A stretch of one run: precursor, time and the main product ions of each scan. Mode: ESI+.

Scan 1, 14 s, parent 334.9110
276.134 25, 261.928 41, 252.015 50, 245.954 11, 234.046 12, 231.938 8, 229.980 10, 229.005 13, 228.036 13, 216.036 100, 209.009 13, 199.009 8, 181.962 14, 176.082 7, 165.967 15, 162.113 11, 156.014 7, 151.951 7, 126.055 7, 122.925 14, 114.893 16, 112.896 35

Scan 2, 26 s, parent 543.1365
464.709 4, 293.047 5, 292.052 14, 291.049 91, 290.135 4, 275.075 18, 255.938 4, 175.023 7, 175.002 100, 174.039 6, 160.031 4, 159.028 66, 153.041 7, 137.046 6, 112.852 4, 91.892 4, 86.097 4, 51.900 3

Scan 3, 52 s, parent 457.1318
457.132 100, 405.679 6, 396.133 5, 373.303 5, 295.079 10, 284.914 6, 255.051 5, 252.024 7, 195.161 5, 72.081 5, 70.066 6

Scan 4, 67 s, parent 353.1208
353.121 100, 274.104 4, 261.815 4, 216.971 3, 206.081 5, 193.156 3, 188.162 4, 183.203 4, 139.141 4, 131.966 3, 125.881 3, 120.081 4, 108.859 3, 91.892 4, 81.070 3, 73.924 3, 65.884 3

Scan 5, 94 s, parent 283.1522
283.152 100, 265.142 5, 217.045 3, 160.097 3, 133.086 3, 101.060 3, 97.076 2, 95.086 2, 91.893 2, 89.060 4, 73.029 3, 71.049 2, 70.065 2, 69.973 2, 69.070 2, 55.055 2

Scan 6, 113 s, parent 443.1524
443.153 100, 398.687 6, 309.776 7, 305.138 6, 206.055 24, 185.042 8, 152.840 6, 142.147 6, 136.940 6, 114.949 6, 113.021 8, 98.028 7, 91.892 7, 59.973 5, 59.957 5

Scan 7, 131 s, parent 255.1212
255.121 100, 239.149 2, 239.128 3, 238.181 3, 238.108 4, 237.160 2, 237.112 3, 237.075 2, 221.118 2, 210.113 2, 192.102 2, 167.070 3, 135.081 2, 133.086 3, 123.081 2, 107.086 2, 99.044 2, 95.049 4, 89.060 4, 87.044 3, 85.065 3, 70.065 3

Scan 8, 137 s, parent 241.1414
241.141 69, 225.076 6, 224.128 14, 207.066 8, 180.074 5, 179.071 100, 162.055 5, 161.060 14, 149.060 26, 137.097 3, 133.065 4, 124.076 3, 123.081 2, 109.065 2, 99.044 3, 95.049 2

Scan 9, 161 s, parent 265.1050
265.105 100, 249.111 3, 248.165 3, 248.127 1, 247.133 2, 231.123 4, 213.113 4, 189.092 2, 175.097 2, 167.107 2, 150.058 1, 125.060 1, 123.081 2, 121.101 2, 121.065 4, 121.029 3, 115.076 1, 111.081 3, 104.053 1, 99.044 3, 83.086 2, 59.050 2

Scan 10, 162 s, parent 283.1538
283.152 100, 267.113 12, 265.143 57, 247.133 29, 229.123 19, 225.112 18, 207.102 17, 205.123 16, 165.091 12, 161.096 13, 153.091 13, 149.096 13, 139.076 47, 125.096 19, 123.081 22, 111.081 32, 109.065 28, 101.060 20, 99.044 30, 95.086 14, 95.049 28, 93.070 14

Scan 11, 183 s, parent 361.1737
361.174 100, 291.196 1, 206.080 4, 205.071 4, 204.064 33, 183.102 1, 178.084 1, 163.075 1, 149.060 1, 148.074 3, 132.042 1, 127.076 1, 125.096 1, 123.081 1, 121.102 1, 109.101 1, 109.065 1, 107.086 1, 99.044 1, 95.086 2, 85.065 1, 81.070 2

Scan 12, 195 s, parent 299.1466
299.147 100, 283.154 4, 283.108 6, 265.143 9, 263.128 4, 255.113 6, 241.097 10, 183.102 5, 130.065 6, 126.092 4, 125.060 4, 123.081 7, 121.029 5, 111.081 5, 107.086 6, 101.060 4, 99.044 8, 97.065 4, 93.070 5, 89.060 6, 88.076 8, 86.097 4

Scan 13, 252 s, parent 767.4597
607.372 3, 457.270 5, 365.036 2, 351.198 3, 350.197 22, 333.189 20, 332.186 100, 322.201 6, 314.176 3, 304.189 3, 304.175 15, 303.171 97, 290.175 4, 262.180 6, 225.997 3, 180.102 5, 159.024 2, 126.092 10, 109.143 3, 91.892 6, 78.939 3, 77.102 3

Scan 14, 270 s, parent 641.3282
549.423 2, 437.264 2, 349.150 7, 338.154 9, 337.150 49, 315.168 15, 305.186 3, 291.117 2, 225.069 12, 224.066 100, 213.070 2, 212.066 31, 180.102 16, 122.132 2, 74.884 2

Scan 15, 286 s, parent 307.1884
307.188 100, 290.212 8, 267.158 5, 249.183 11, 148.986 4, 134.097 7, 127.129 5, 123.081 9, 121.102 4, 109.101 7, 91.893 7, 90.977 7, 86.097 7, 81.070 5, 79.055 4, 71.086 4, 69.070 5, 68.061 4, 60.920 3

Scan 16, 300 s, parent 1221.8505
1028.395 10, 841.270 8, 834.148 8, 775.588 7, 735.458 9, 502.788 7, 459.275 8, 439.239 7, 438.268 28, 437.264 100, 436.252 16, 435.248 28, 431.094 7, 417.466 7, 409.373 9, 324.964 7, 209.802 7, 91.893 10, 91.890 9

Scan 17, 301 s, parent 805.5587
563.494 2, 526.373 2, 415.282 58, 414.270 33, 413.267 100, 330.727 2, 231.991 2, 221.077 3, 186.778 2, 160.929 2, 89.060 2

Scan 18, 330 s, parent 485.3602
485.361 100, 445.408 6, 441.364 6, 436.736 6, 433.742 6, 401.073 6, 384.015 7, 374.941 6, 321.129 6, 314.278 9, 313.274 22, 311.914 6, 306.788 7, 256.076 6, 193.900 6, 95.086 8, 93.997 6, 90.977 9, 89.060 16, 86.097 7, 71.086 10, 57.070 9

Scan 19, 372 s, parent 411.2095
388.334 5, 377.306 5, 367.330 5, 345.238 28, 344.225 16, 343.223 100, 315.009 4, 286.844 5, 218.009 4, 216.922 5, 133.895 4, 90.977 9, 80.948 10, 77.975 4, 76.103 4, 70.065 7, 53.910 3

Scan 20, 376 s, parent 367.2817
367.282 100, 254.819 4, 206.784 4, 144.883 4, 97.099 5, 96.922 8, 91.891 11, 90.977 11, 67.888 4, 56.057 4, 51.898 3

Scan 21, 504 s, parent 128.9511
118.968 4, 118.035 4, 113.964 49, 112.967 11, 111.969 4, 106.963 3, 105.004 3, 100.076 7, 100.024 4, 98.014 5, 96.009 7, 88.953 18, 87.055 3, 87.004 100, 86.956 3, 86.007 6, 84.081 15, 84.045 3, 82.065 4, 77.999 20, 70.066 3, 60.045 3

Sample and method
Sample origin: Homo sapiens
MS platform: Q Exactive
Study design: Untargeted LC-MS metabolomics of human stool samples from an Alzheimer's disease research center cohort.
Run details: material: stool
Study: U19 Stanford ADRC Samples
MassIVE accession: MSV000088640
